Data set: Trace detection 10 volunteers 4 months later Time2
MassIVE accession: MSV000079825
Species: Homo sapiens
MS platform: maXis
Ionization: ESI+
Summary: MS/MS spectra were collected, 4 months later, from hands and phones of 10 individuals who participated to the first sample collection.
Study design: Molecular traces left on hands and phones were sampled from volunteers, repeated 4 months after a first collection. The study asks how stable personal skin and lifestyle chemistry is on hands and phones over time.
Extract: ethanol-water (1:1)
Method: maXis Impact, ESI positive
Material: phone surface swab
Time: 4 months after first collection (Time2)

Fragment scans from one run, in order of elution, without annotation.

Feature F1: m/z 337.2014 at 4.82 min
337.199 / 1.000
335.293 / 0.281
335.214 / 0.519
335.181 / 0.497
330.128 / 0.323
317.174 / 0.312
303.131 / 0.281
301.125 / 0.392
299.273 / 0.302
293.169 / 0.275
269.161 / 0.370
258.097 / 0.254
255.103 / 0.381
211.152 / 0.407
177.066 / 0.312
135.120 / 0.249
123.080 / 0.249
109.074 / 0.286

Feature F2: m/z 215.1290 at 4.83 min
206.050 / 0.379
199.133 / 0.405
197.149 / 0.379
155.107 / 0.491
152.115 / 0.388
147.033 / 0.543
146.055 / 0.396
110.850 / 0.052
105.053 / 1.000

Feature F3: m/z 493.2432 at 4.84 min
493.238 / 1.000
491.311 / 0.115
491.263 / 0.104
491.210 / 0.074
490.656 / 0.070
468.353 / 0.080
342.146 / 0.075
337.118 / 0.073
323.132 / 0.073
319.664 / 0.090
296.155 / 0.073
291.152 / 0.069
254.151 / 0.080
251.127 / 0.070
171.061 / 0.093
157.089 / 0.073
153.099 / 0.078
107.085 / 0.070

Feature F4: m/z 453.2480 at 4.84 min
453.251 / 1.000
451.300 / 0.326
451.267 / 0.706
451.225 / 0.420
451.144 / 0.241
419.229 / 0.250
410.205 / 0.371
359.191 / 0.263
297.166 / 0.241
268.965 / 0.237
265.137 / 0.281
237.167 / 0.317
177.087 / 0.272
175.114 / 0.263
173.022 / 0.268
166.090 / 0.263
105.068 / 0.263
90.975 / 0.237

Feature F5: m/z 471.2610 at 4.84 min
469.271 / 0.500
454.255 / 0.479
453.250 / 1.000
438.668 / 0.424
383.191 / 0.493
303.256 / 0.458
283.159 / 0.556
245.141 / 0.597
209.122 / 0.694
189.112 / 0.618
177.092 / 0.431
165.070 / 0.410
164.115 / 0.507
153.087 / 0.451
152.115 / 0.458
145.100 / 0.444
117.074 / 0.438
109.030 / 0.417

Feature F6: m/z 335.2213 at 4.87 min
335.220 / 1.000
331.007 / 0.153
307.338 / 0.112
305.193 / 0.109
304.158 / 0.110
299.252 / 0.093
277.163 / 0.093
265.153 / 0.093
236.103 / 0.100
235.138 / 0.128
233.231 / 0.101
223.131 / 0.142
189.082 / 0.119
179.042 / 0.100
172.080 / 0.100
163.110 / 0.125
136.119 / 0.101
95.081 / 0.100

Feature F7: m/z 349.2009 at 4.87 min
349.196 / 1.000
347.188 / 0.170
342.157 / 0.098
320.162 / 0.170
313.175 / 0.104
307.127 / 0.092
303.152 / 0.149
298.169 / 0.104
294.134 / 0.104
280.107 / 0.104
278.069 / 0.102
265.111 / 0.108
262.132 / 0.114
252.115 / 0.119
222.080 / 0.100
218.079 / 0.104
181.087 / 0.104
167.112 / 0.125

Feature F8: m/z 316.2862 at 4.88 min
307.188 / 0.479
307.160 / 0.371
299.290 / 0.421
299.257 / 0.521
299.163 / 0.757
298.272 / 0.636
298.162 / 0.457
283.102 / 0.371
281.265 / 0.443
280.260 / 1.000
250.257 / 0.421
224.131 / 0.414
213.016 / 0.436
149.059 / 0.671
122.110 / 0.443
97.100 / 0.428
85.103 / 0.364
83.086 / 0.393

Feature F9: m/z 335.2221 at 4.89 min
335.223 / 1.000
333.294 / 0.178
333.212 / 0.298
333.166 / 0.193
325.659 / 0.178
318.190 / 0.233
312.137 / 0.255
297.185 / 0.215
266.117 / 0.215
262.116 / 0.204
235.104 / 0.222
217.146 / 0.189
189.058 / 0.185
167.097 / 0.178
135.060 / 0.225
113.133 / 0.222
83.047 / 0.196
79.053 / 0.215

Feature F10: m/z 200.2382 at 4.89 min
200.239 / 1.000
198.213 / 0.117
197.843 / 0.197
189.011 / 0.168
178.965 / 0.142
176.976 / 0.126
159.036 / 0.036
158.968 / 0.133
158.004 / 0.220
150.041 / 0.181
144.142 / 0.136
141.095 / 0.165
122.073 / 0.220

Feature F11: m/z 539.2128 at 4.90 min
539.210 / 1.000
537.315 / 0.155
521.345 / 0.136
510.002 / 0.061
503.323 / 0.065
498.497 / 0.137
451.495 / 0.069
445.304 / 0.060
424.475 / 0.062
368.457 / 0.095
322.067 / 0.065
311.195 / 0.063
251.123 / 0.060
230.144 / 0.065
222.121 / 0.067
210.141 / 0.077
137.149 / 0.066
104.104 / 0.077

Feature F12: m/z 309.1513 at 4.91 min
307.185 / 1.000
307.143 / 0.536
293.176 / 0.553
289.111 / 0.571
263.086 / 0.509
237.095 / 0.500
235.083 / 0.500
229.080 / 0.625
223.077 / 0.509
222.112 / 0.688
186.103 / 0.581
166.028 / 0.500
138.051 / 0.545
137.059 / 0.866
133.108 / 0.553
107.047 / 0.616
97.102 / 0.491
83.081 / 0.491

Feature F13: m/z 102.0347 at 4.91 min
100.034 / 0.312
97.033 / 0.229
91.025 / 0.241
88.884 / 0.095
88.023 / 0.648
79.018 / 1.000

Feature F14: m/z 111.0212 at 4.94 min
100.878 / 0.084
100.011 / 0.649
97.029 / 1.000
97.014 / 0.519
92.030 / 0.397
88.019 / 0.504

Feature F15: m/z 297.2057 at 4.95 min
297.206 / 0.823
284.124 / 0.365
280.235 / 0.403
279.228 / 0.332
279.136 / 0.542
268.166 / 0.365
257.249 / 1.000
230.036 / 0.354
211.078 / 0.420
197.054 / 0.326
183.124 / 0.425
177.047 / 0.387
175.098 / 0.332
151.152 / 0.321
135.113 / 0.514
127.108 / 0.321
99.085 / 0.370
97.102 / 0.337

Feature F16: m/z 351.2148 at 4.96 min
351.216 / 1.000
349.240 / 0.160
349.158 / 0.146
333.215 / 0.149
318.239 / 0.197
311.188 / 0.143
289.189 / 0.154
254.249 / 0.129
246.062 / 0.180
237.233 / 0.166
237.129 / 0.151
204.934 / 0.129
199.119 / 0.140
187.152 / 0.126
165.119 / 0.160
165.091 / 0.134
163.107 / 0.154
127.081 / 0.274

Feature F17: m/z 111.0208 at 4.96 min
109.018 / 0.753
102.033 / 0.659
101.012 / 0.788
99.964 / 0.153
99.877 / 0.129
99.011 / 1.000
97.031 / 0.741
97.010 / 0.565
92.030 / 0.906
91.007 / 0.188
88.025 / 0.600
88.004 / 0.941
79.016 / 0.906

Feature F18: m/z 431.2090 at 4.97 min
431.204 / 0.167
429.268 / 0.191
403.104 / 0.437
373.206 / 0.153
372.287 / 0.156
334.117 / 0.181
298.143 / 0.151
297.133 / 0.679
279.123 / 0.244
245.146 / 0.170
159.068 / 0.137
134.097 / 0.153
134.066 / 0.146
133.066 / 1.000
133.007 / 0.158
101.028 / 0.151
99.043 / 0.177
83.050 / 0.149

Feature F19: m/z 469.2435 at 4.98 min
469.241 / 1.000
467.299 / 0.270
467.261 / 0.485
467.224 / 0.279
453.298 / 0.184
409.246 / 0.292
354.166 / 0.190
329.144 / 0.190
323.189 / 0.190
290.188 / 0.206
275.086 / 0.190
273.172 / 0.227
233.122 / 0.255
205.120 / 0.206
189.115 / 0.190
149.097 / 0.206
147.113 / 0.187
137.091 / 0.203

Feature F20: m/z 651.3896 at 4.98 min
651.390 / 1.000
649.392 / 0.323
649.357 / 0.410
649.311 / 0.474
648.354 / 0.335
635.338 / 0.247
634.338 / 0.287
581.147 / 0.267
441.256 / 0.263
429.236 / 0.255
352.232 / 0.275
351.172 / 0.323
337.198 / 0.247
336.183 / 0.263
252.099 / 0.283
243.145 / 0.259
206.096 / 0.287
124.077 / 0.259

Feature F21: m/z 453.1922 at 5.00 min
453.188 / 0.917
451.298 / 0.227
451.270 / 1.000
451.013 / 0.200
450.286 / 0.227
442.252 / 0.218
432.210 / 0.227
425.078 / 0.313
396.250 / 0.209
319.109 / 0.209
288.107 / 0.221
245.111 / 0.203
239.168 / 0.188
193.121 / 0.194
175.148 / 0.191
135.079 / 0.197
111.040 / 0.218
107.087 / 0.400

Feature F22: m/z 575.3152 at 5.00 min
575.318 / 0.820
573.739 / 0.371
573.310 / 0.551
555.356 / 0.371
513.306 / 0.419
511.504 / 0.419
444.271 / 0.401
415.238 / 0.473
408.703 / 0.365
387.208 / 0.569
249.153 / 0.425
230.247 / 1.000
227.125 / 0.557
217.189 / 0.395
199.098 / 0.443
171.101 / 0.743
167.102 / 0.437
101.060 / 0.407

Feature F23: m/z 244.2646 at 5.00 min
244.263 / 1.000
226.242 / 0.078
226.077 / 0.108
225.155 / 0.096
215.094 / 0.115
212.014 / 0.088
206.093 / 0.112
205.085 / 0.073
198.154 / 0.091
197.152 / 0.087
181.084 / 0.090
170.065 / 0.091
160.064 / 0.095
151.110 / 0.168
137.061 / 0.087
97.108 / 0.110
90.053 / 0.080
76.040 / 0.093

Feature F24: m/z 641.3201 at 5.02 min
641.314 / 1.000
639.336 / 0.076
614.910 / 0.045
604.369 / 0.068
580.341 / 0.047
569.267 / 0.070
553.466 / 0.047
487.241 / 0.048
443.102 / 0.055
348.708 / 0.046
315.341 / 0.075
250.156 / 0.053
239.106 / 0.045
237.070 / 0.053
189.129 / 0.053
174.133 / 0.049
167.145 / 0.046
159.114 / 0.053

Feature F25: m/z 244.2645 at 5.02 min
244.263 / 1.000
234.123 / 0.045
227.252 / 0.070
226.257 / 0.111
225.145 / 0.027
222.121 / 0.102
215.089 / 0.102
214.179 / 0.031
209.046 / 0.088
199.127 / 0.072
197.149 / 0.072
193.046 / 0.117
188.213 / 0.029
176.069 / 0.111
154.959 / 0.077
151.115 / 0.124
109.101 / 0.101

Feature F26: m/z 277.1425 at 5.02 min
277.141 / 1.000
275.205 / 0.086
254.084 / 0.081
253.089 / 0.103
244.080 / 0.092
233.119 / 0.082
219.094 / 0.063
215.173 / 0.069
211.977 / 0.089
201.103 / 0.068
183.101 / 0.066
174.803 / 0.105
170.965 / 0.062
164.840 / 0.074
161.012 / 0.066
142.047 / 0.080
125.095 / 0.069
121.103 / 0.082

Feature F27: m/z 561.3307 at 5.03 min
561.333 / 1.000
559.312 / 0.348
544.318 / 0.469
543.319 / 0.405
525.298 / 0.419
416.235 / 0.358
415.228 / 0.405
401.219 / 0.502
387.235 / 0.441
373.220 / 0.559
355.211 / 0.566
277.138 / 0.337
231.125 / 0.480
227.130 / 0.760
213.110 / 0.444
199.141 / 0.419
171.105 / 0.455
125.097 / 0.441

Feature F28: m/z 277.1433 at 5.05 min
277.140 / 1.000
266.178 / 0.153
266.120 / 0.183
261.115 / 0.147
247.037 / 0.230
246.118 / 0.170
238.040 / 0.207
237.037 / 0.237
233.186 / 0.150
221.179 / 0.133
217.157 / 0.167
181.015 / 0.160
169.094 / 0.187
166.088 / 0.153
162.085 / 0.180
155.033 / 0.163
123.113 / 0.207
99.047 / 0.193

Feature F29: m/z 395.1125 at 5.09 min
395.112 / 1.000
393.216 / 0.057
381.093 / 0.105
380.090 / 0.070
376.192 / 0.047
366.146 / 0.045
366.072 / 0.062
365.060 / 0.231
345.956 / 0.046
336.201 / 0.043
322.138 / 0.060
291.716 / 0.046
246.162 / 0.044
222.145 / 0.041
172.096 / 0.045
137.098 / 0.045
123.075 / 0.046
91.047 / 0.043

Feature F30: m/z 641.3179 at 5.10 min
641.317 / 1.000
639.421 / 0.139
639.363 / 0.143
624.388 / 0.132
581.373 / 0.134
567.275 / 0.152
467.234 / 0.188
451.258 / 0.136
439.257 / 0.152
395.105 / 0.134
303.168 / 0.141
293.101 / 0.141
267.121 / 0.139
225.151 / 0.134
201.169 / 0.134
189.110 / 0.128
138.102 / 0.148
135.076 / 0.177

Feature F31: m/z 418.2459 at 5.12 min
418.242 / 0.172
416.371 / 0.089
402.220 / 0.120
401.218 / 1.000
385.114 / 0.171
330.153 / 0.090
329.154 / 0.181
257.075 / 0.111
256.157 / 0.093
255.159 / 0.203
229.089 / 0.287
219.218 / 0.099
217.087 / 0.089
201.111 / 0.347
155.113 / 0.098
147.060 / 0.090
130.056 / 0.098
129.055 / 0.124

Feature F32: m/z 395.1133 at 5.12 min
395.110 / 1.000
393.227 / 0.620
389.214 / 0.303
388.692 / 0.231
380.240 / 0.235
380.084 / 0.452
365.068 / 0.796
356.706 / 0.285
355.666 / 0.312
331.177 / 0.244
302.099 / 0.240
267.124 / 0.222
229.083 / 0.244
207.143 / 0.448
195.184 / 0.235
191.143 / 0.258
125.093 / 0.276
101.062 / 0.258

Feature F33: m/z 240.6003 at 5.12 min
238.101 / 0.045
231.085 / 0.036
230.094 / 0.163
229.092 / 1.000
224.202 / 0.043
223.181 / 0.039
220.084 / 0.035
220.017 / 0.041
212.102 / 0.037
205.163 / 0.035
203.021 / 0.053
195.136 / 0.042
185.012 / 0.077
176.074 / 0.042
167.005 / 0.066
159.031 / 0.036
147.029 / 0.041
138.018 / 0.045

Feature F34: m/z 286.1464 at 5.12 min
286.142 / 1.000
269.278 / 0.180
268.268 / 0.407
267.201 / 0.174
263.141 / 0.174
262.983 / 0.177
249.186 / 0.153
242.120 / 0.251
240.231 / 0.171
239.134 / 0.216
226.093 / 0.156
203.059 / 0.183
201.178 / 0.165
201.055 / 0.548
173.063 / 0.153
151.101 / 0.165
139.107 / 0.168
105.070 / 0.174

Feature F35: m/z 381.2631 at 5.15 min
381.259 / 1.000
379.203 / 0.209
339.130 / 0.159
302.199 / 0.197
301.128 / 0.162
298.117 / 0.188
273.139 / 0.153
258.110 / 0.191
257.150 / 0.184
227.117 / 0.184
220.143 / 0.203
219.109 / 0.162
205.125 / 0.172
135.007 / 0.203
127.117 / 0.162
123.084 / 0.209
105.070 / 0.262
97.967 / 0.169

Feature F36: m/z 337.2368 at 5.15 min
337.233 / 1.000
335.221 / 0.341
335.173 / 0.250
322.120 / 0.234
321.199 / 0.222
298.107 / 0.202
297.121 / 0.230
293.203 / 0.222
257.078 / 0.238
229.092 / 0.254
217.119 / 0.198
213.097 / 0.214
209.052 / 0.218
199.085 / 0.210
175.138 / 0.242
154.071 / 0.313
99.079 / 0.198
99.043 / 0.198

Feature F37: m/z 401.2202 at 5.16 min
401.217 / 1.000
383.215 / 0.089
330.163 / 0.082
329.160 / 0.271
311.141 / 0.055
287.200 / 0.062
273.173 / 0.055
255.153 / 0.063
202.118 / 0.120
201.113 / 0.846
184.104 / 0.067
183.101 / 0.403
175.076 / 0.049
147.062 / 0.086
130.054 / 0.068
129.055 / 0.408
111.044 / 0.365
101.060 / 0.155

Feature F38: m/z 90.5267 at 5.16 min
88.044 / 0.273
88.023 / 1.000
79.019 / 0.344

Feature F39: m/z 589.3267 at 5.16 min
589.330 / 0.663
587.391 / 0.451
587.357 / 0.478
572.298 / 0.652
571.327 / 0.701
554.312 / 0.500
553.294 / 0.712
497.135 / 0.364
415.232 / 0.750
402.222 / 0.418
401.215 / 0.571
397.226 / 0.353
383.209 / 0.446
353.170 / 0.353
227.131 / 1.000
145.147 / 0.429
137.140 / 0.424
109.098 / 0.380

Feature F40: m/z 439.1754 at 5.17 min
439.175 / 1.000
437.244 / 0.612
424.278 / 0.207
419.288 / 0.260
400.074 / 0.168
381.086 / 0.224
335.162 / 0.194
311.016 / 0.201
289.165 / 0.181
251.123 / 0.168
241.037 / 0.197
199.062 / 0.217
189.088 / 0.178
175.147 / 0.171
171.100 / 0.188
149.133 / 0.168
97.098 / 0.224
82.079 / 0.207

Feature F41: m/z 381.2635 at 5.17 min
381.259 / 1.000
379.256 / 0.189
379.212 / 0.351
364.180 / 0.143
359.202 / 0.136
342.105 / 0.155
334.233 / 0.126
332.663 / 0.150
327.241 / 0.126
305.293 / 0.194
291.196 / 0.121
289.145 / 0.155
275.080 / 0.121
205.134 / 0.138
199.144 / 0.123
181.125 / 0.136
155.102 / 0.128
80.947 / 0.165

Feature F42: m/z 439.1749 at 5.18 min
439.172 / 1.000
437.268 / 0.244
437.242 / 0.290
420.148 / 0.235
405.250 / 0.177
384.282 / 0.177
375.204 / 0.171
371.200 / 0.201
336.734 / 0.177
319.301 / 0.168
263.136 / 0.177
245.075 / 0.271
239.145 / 0.198
237.144 / 0.201
212.107 / 0.186
189.104 / 0.180
143.102 / 0.174
133.088 / 0.171

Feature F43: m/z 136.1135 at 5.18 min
136.112 / 1.000
118.966 / 0.082
117.965 / 0.105
115.963 / 0.085
96.118 / 0.011

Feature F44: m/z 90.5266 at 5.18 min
90.528 / 0.754
89.000 / 0.309
88.552 / 0.086
88.157 / 0.131
88.023 / 1.000
86.349 / 0.103
81.522 / 0.446
79.018 / 0.617

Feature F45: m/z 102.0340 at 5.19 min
100.032 / 0.187
97.104 / 0.078
97.029 / 0.233
96.880 / 0.119
95.958 / 0.301
89.925 / 0.219
88.024 / 1.000
82.019 / 0.196
79.018 / 0.726
75.015 / 0.297

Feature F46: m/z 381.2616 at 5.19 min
381.262 / 1.000
379.244 / 0.532
379.214 / 0.715
361.239 / 0.269
361.144 / 0.333
359.700 / 0.280
344.251 / 0.339
271.097 / 0.306
240.166 / 0.285
230.751 / 0.274
229.089 / 0.280
221.096 / 0.269
195.137 / 0.280
183.093 / 0.328
165.088 / 0.280
141.124 / 0.274
109.101 / 0.312
99.045 / 0.376

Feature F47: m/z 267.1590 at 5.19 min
267.158 / 1.000
253.048 / 0.390
225.195 / 0.428
212.214 / 0.271
189.994 / 0.195
189.014 / 0.333
188.063 / 0.346
179.023 / 0.302
163.107 / 0.251
155.152 / 0.371
98.982 / 0.251

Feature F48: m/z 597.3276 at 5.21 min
597.324 / 1.000
595.339 / 0.417
563.304 / 0.049
561.308 / 0.047
441.231 / 0.051
437.212 / 0.068
422.155 / 0.048
413.212 / 0.046
410.220 / 0.071
409.214 / 0.170
397.220 / 0.046
387.242 / 0.048
243.124 / 0.046
233.049 / 0.051
227.128 / 0.085
191.110 / 0.061
153.094 / 0.046
125.092 / 0.048

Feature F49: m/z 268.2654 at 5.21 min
268.265 / 1.000
256.134 / 0.109
250.102 / 0.116
250.077 / 0.107
239.143 / 0.100
238.077 / 0.119
233.152 / 0.101
211.169 / 0.132
206.076 / 0.116
205.162 / 0.091
199.060 / 0.091
193.126 / 0.116
191.104 / 0.093
188.136 / 0.103
177.092 / 0.112
109.100 / 0.094
99.079 / 0.093
97.100 / 0.101

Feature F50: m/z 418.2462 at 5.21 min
416.211 / 0.235
402.222 / 0.251
401.215 / 1.000
399.241 / 0.170
341.116 / 0.183
327.234 / 0.177
285.118 / 0.217
281.227 / 0.170
255.164 / 0.211
248.158 / 0.167
246.118 / 0.192
243.043 / 0.164
201.113 / 0.192
175.072 / 0.177
147.060 / 0.164
129.052 / 0.198
101.056 / 0.220
96.089 / 0.214

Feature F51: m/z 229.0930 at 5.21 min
229.090 / 1.000
220.087 / 0.664
210.981 / 0.421
204.977 / 0.486
200.976 / 0.374
192.110 / 0.383
188.982 / 0.402
183.169 / 0.523
174.078 / 0.477
169.091 / 0.346
163.940 / 0.598
141.161 / 0.589
140.998 / 0.402
130.053 / 0.477
128.113 / 0.608
113.130 / 0.467
100.124 / 0.477
96.085 / 0.374

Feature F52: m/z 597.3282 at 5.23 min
597.323 / 1.000
595.352 / 0.288
595.272 / 0.060
581.272 / 0.050
565.376 / 0.056
471.231 / 0.049
460.197 / 0.059
444.171 / 0.048
437.218 / 0.126
409.220 / 0.081
300.162 / 0.047
293.166 / 0.057
241.116 / 0.055
217.105 / 0.049
204.086 / 0.051
191.157 / 0.051
180.897 / 0.049
123.077 / 0.047

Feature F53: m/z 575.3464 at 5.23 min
573.319 / 0.348
558.327 / 0.203
557.332 / 0.304
539.316 / 0.228
416.233 / 0.217
415.232 / 0.350
397.214 / 0.159
387.238 / 0.531
379.210 / 0.174
370.235 / 0.201
369.222 / 0.527
245.138 / 0.168
228.136 / 0.174
227.127 / 1.000
217.146 / 0.185
189.112 / 0.302
171.103 / 0.190
125.093 / 0.198

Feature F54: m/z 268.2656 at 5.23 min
268.266 / 1.000
250.111 / 0.151
249.163 / 0.146
240.102 / 0.169
229.146 / 0.126
226.180 / 0.141
211.204 / 0.164
191.077 / 0.167
189.113 / 0.141
187.074 / 0.177
177.087 / 0.118
174.076 / 0.169
167.038 / 0.154
163.110 / 0.113
123.044 / 0.118
109.063 / 0.113
85.105 / 0.131
81.083 / 0.133

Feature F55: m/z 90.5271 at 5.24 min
89.000 / 0.265
88.098 / 0.199
88.023 / 0.929
79.018 / 1.000

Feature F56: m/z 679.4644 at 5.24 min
679.465 / 1.000
677.463 / 0.045
677.425 / 0.060
677.381 / 0.113
677.314 / 0.054
677.267 / 0.149
519.339 / 0.060
393.306 / 0.081
372.245 / 0.051
371.244 / 0.194
369.111 / 0.057
364.887 / 0.044
353.137 / 0.089
333.194 / 0.043
329.174 / 0.073
262.161 / 0.044
221.120 / 0.056
133.090 / 0.048

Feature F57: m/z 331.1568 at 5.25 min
331.155 / 0.806
329.318 / 0.111
312.232 / 0.097
310.178 / 0.132
306.188 / 0.113
296.302 / 0.118
294.281 / 0.123
241.142 / 0.109
217.155 / 0.132
200.202 / 0.162
197.124 / 0.093
195.006 / 0.116
168.915 / 0.102
167.000 / 0.125
163.077 / 0.123
157.102 / 0.171
148.989 / 1.000
130.047 / 0.111

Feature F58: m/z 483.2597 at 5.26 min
483.255 / 1.000
481.327 / 0.126
481.252 / 0.118
435.291 / 0.104
427.120 / 0.106
353.139 / 0.145
351.173 / 0.123
349.277 / 0.114
349.214 / 0.114
277.197 / 0.101
273.165 / 0.111
268.130 / 0.107
239.148 / 0.123
239.125 / 0.177
221.126 / 0.128
212.166 / 0.109
175.106 / 0.099
171.103 / 0.172

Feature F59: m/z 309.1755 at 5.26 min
307.180 / 0.281
291.193 / 0.300
249.146 / 0.296
229.207 / 0.209
221.117 / 0.195
207.131 / 0.191
184.179 / 0.383
183.176 / 1.000
183.029 / 0.220
174.023 / 0.235
165.134 / 0.238
153.062 / 0.206
135.078 / 0.195
125.055 / 0.199
113.128 / 0.238
97.100 / 0.245
95.084 / 0.220
86.109 / 0.209

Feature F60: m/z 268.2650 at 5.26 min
268.265 / 1.000
252.197 / 0.402
249.144 / 0.251
249.034 / 0.246
245.192 / 0.387
245.133 / 0.347
245.102 / 0.462
231.175 / 0.302
220.972 / 0.221
218.103 / 0.286
214.074 / 0.236
211.213 / 0.266
204.075 / 0.322
201.152 / 0.317
136.993 / 0.281
121.098 / 0.312
115.114 / 0.221
110.971 / 0.231

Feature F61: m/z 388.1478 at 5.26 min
386.226 / 0.392
383.147 / 0.680
371.954 / 0.337
367.132 / 0.602
365.131 / 1.000
358.656 / 0.326
347.121 / 0.453
311.209 / 0.326
307.206 / 0.387
277.167 / 0.348
275.153 / 0.453
257.138 / 0.497
239.130 / 0.332
216.039 / 0.343
183.181 / 0.337
116.068 / 0.343
102.053 / 0.337
81.072 / 0.337

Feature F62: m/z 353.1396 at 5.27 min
353.138 / 1.000
351.212 / 0.069
335.210 / 0.050
335.180 / 0.045
334.063 / 0.046
310.224 / 0.043
307.150 / 0.044
274.147 / 0.047
251.209 / 0.049
223.134 / 0.044
219.136 / 0.051
213.036 / 0.050
193.077 / 0.044
183.193 / 0.047
182.082 / 0.046
177.132 / 0.048
152.959 / 0.042
112.102 / 0.059

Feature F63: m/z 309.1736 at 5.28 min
299.032 / 0.206
293.207 / 0.194
292.209 / 0.221
291.196 / 0.241
288.168 / 0.245
263.073 / 0.209
248.092 / 0.182
228.213 / 0.217
220.082 / 0.289
184.176 / 0.257
183.176 / 1.000
169.076 / 0.217
165.163 / 0.640
110.107 / 0.217
109.101 / 0.308
106.062 / 0.249
95.089 / 0.332
83.083 / 0.209

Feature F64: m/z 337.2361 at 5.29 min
337.235 / 1.000
335.221 / 0.462
335.188 / 0.156
316.126 / 0.194
313.133 / 0.233
299.171 / 0.184
291.213 / 0.170
291.189 / 0.194
288.148 / 0.153
283.300 / 0.191
273.129 / 0.184
258.199 / 0.358
244.918 / 0.184
231.094 / 0.167
191.102 / 0.198
177.159 / 0.212
167.071 / 0.149
133.103 / 0.181

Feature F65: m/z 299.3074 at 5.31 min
299.308 / 0.609
282.278 / 0.633
281.123 / 0.304
279.198 / 0.311
270.259 / 0.292
269.121 / 0.379
268.264 / 1.000
266.113 / 0.342
259.092 / 0.366
257.242 / 0.876
254.065 / 0.373
246.196 / 0.304
244.217 / 0.354
191.206 / 0.391
186.136 / 0.298
181.154 / 0.366
127.077 / 0.428
93.070 / 0.342

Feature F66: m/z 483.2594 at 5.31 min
483.260 / 1.000
481.276 / 0.103
470.816 / 0.059
463.268 / 0.048
445.287 / 0.052
415.783 / 0.055
368.232 / 0.049
357.161 / 0.057
337.143 / 0.053
305.106 / 0.061
301.090 / 0.049
261.111 / 0.062
253.165 / 0.051
235.071 / 0.053
214.899 / 0.051
197.119 / 0.048
195.098 / 0.061
168.073 / 0.052

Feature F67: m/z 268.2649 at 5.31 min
268.264 / 1.000
249.145 / 0.102
236.085 / 0.114
234.924 / 0.086
231.166 / 0.110
227.114 / 0.120
211.208 / 0.096
209.049 / 0.086
203.036 / 0.079
201.149 / 0.065
199.060 / 0.083
139.114 / 0.092
135.115 / 0.120
116.075 / 0.114
83.092 / 0.140

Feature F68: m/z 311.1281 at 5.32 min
311.127 / 1.000
290.823 / 0.061
275.166 / 0.064
269.161 / 0.058
268.263 / 0.522
259.051 / 0.061
258.161 / 0.068
243.018 / 0.063
241.130 / 0.059
237.101 / 0.054
220.065 / 0.063
203.149 / 0.077
165.157 / 0.078
163.036 / 0.053
160.954 / 0.077
142.939 / 0.368
109.105 / 0.051
95.087 / 0.050

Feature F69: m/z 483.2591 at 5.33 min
483.257 / 1.000
481.276 / 0.150
480.316 / 0.108
465.326 / 0.102
437.244 / 0.121
388.151 / 0.108
349.667 / 0.111
328.160 / 0.124
313.196 / 0.100
281.150 / 0.104
273.119 / 0.102
231.097 / 0.121
219.083 / 0.100
175.149 / 0.102
163.120 / 0.124
162.092 / 0.102
125.055 / 0.117
93.068 / 0.119

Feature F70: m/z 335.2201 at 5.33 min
335.217 / 1.000
333.208 / 0.213
319.194 / 0.133
318.214 / 0.121
309.362 / 0.130
295.159 / 0.160
293.159 / 0.130
289.152 / 0.148
225.011 / 0.166
211.059 / 0.177
199.110 / 0.124
187.090 / 0.121
177.172 / 0.183
167.120 / 0.163
157.092 / 0.166
155.145 / 0.133
137.138 / 0.157
89.055 / 0.154

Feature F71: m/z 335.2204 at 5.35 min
335.219 / 1.000
333.204 / 0.117
331.949 / 0.153
325.163 / 0.142
317.210 / 0.139
317.149 / 0.115
311.104 / 0.188
295.204 / 0.117
292.239 / 0.137
260.253 / 0.115
257.155 / 0.128
255.129 / 0.142
227.183 / 0.123
224.140 / 0.126
203.036 / 0.123
181.103 / 0.145
133.103 / 0.161
121.107 / 0.180

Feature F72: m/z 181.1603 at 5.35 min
181.159 / 1.000
174.070 / 0.089
165.091 / 0.116
163.148 / 0.100
139.109 / 0.100
128.964 / 0.134
125.061 / 0.114
123.117 / 0.123
115.965 / 0.116
111.076 / 0.112
109.107 / 0.096

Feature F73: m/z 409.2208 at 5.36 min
409.218 / 1.000
407.698 / 0.199
407.239 / 0.223
393.215 / 0.209
380.228 / 0.216
368.148 / 0.192
345.186 / 0.167
333.317 / 0.167
330.098 / 0.181
287.202 / 0.230
266.210 / 0.195
259.057 / 0.202
246.071 / 0.174
209.078 / 0.184
201.971 / 0.160
198.229 / 0.170
169.039 / 0.259
147.123 / 0.216

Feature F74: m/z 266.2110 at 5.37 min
266.210 / 1.000
256.074 / 0.029
249.213 / 0.034
248.155 / 0.045
236.012 / 0.054
228.144 / 0.035
227.117 / 0.034
222.184 / 0.027
219.177 / 0.033
207.822 / 0.009
191.997 / 0.048
184.083 / 0.023
121.105 / 0.055
111.116 / 0.035
83.088 / 0.026
83.010 / 0.055
